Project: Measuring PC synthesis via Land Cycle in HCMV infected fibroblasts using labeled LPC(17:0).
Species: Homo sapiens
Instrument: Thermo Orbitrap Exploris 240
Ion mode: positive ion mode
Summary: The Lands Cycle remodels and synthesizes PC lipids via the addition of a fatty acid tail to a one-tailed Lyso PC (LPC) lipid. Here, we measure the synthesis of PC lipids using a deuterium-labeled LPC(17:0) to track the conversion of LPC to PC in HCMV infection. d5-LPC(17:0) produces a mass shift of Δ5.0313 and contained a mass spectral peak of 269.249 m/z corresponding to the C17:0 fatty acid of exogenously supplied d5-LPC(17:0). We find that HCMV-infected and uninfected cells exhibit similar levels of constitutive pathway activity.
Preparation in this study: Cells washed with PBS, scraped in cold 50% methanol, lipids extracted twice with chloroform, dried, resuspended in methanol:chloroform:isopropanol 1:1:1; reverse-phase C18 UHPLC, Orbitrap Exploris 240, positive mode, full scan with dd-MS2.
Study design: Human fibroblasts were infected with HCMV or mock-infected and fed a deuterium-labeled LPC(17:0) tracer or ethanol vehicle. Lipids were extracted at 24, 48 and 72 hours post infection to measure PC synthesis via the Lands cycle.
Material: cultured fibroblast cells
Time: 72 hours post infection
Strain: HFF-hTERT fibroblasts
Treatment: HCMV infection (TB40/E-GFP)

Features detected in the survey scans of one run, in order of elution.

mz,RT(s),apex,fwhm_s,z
944.7108,545,1.7e5,9,-
891.7840,545,1.7e5,13,-
805.6506,545,1.6e5,16,-
580.6030,545,1.4e5,33,-
738.6604,545,1.3e5,21,-
847.6839,545,1.1e5,7,-
771.6798,545,1.1e5,6,-
429.0885,545,1.0e5,7,-
899.7736,545,9.9e4,8,-
884.7902,545,2.2e5,18,-
767.7259,545,2.0e5,3,2
751.7643,545,1.5e5,3,-
636.6289,546,6.3e5,4,1
618.6180,546,6.2e5,4,1
658.6095,546,4.2e5,6,1
699.6510,546,3.2e5,10,-
863.6600,546,1.5e5,18,-
649.5646,546,9.7e4,10,-
862.7141,547,7.5e5,5,1
774.6316,547,1.4e5,14,-
1517.4225,547,1.3e5,4,1
909.7152,547,1.3e5,13,-
708.6297,547,1.2e5,4,-
864.7280,547,4.4e5,18,-
852.7648,547,3.6e5,19,1
856.7015,547,3.4e5,17,-
737.7505,547,1.8e5,4,1
1318.1347,547,1.3e5,23,1
823.6803,547,1.2e5,13,-
848.7333,547,1.1e5,7,-
827.6734,547,1.0e5,9,-
929.7988,547,1.0e5,4,-
655.5780,547,9.6e4,20,-
1328.1179,548,9.8e5,27,-
769.6746,548,9.2e5,30,-
896.7098,548,8.3e5,11,1
858.7038,548,7.1e5,18,1
806.6866,548,5.6e5,16,1
926.7438,548,5.6e5,13,-
800.6974,548,5.4e5,26,-
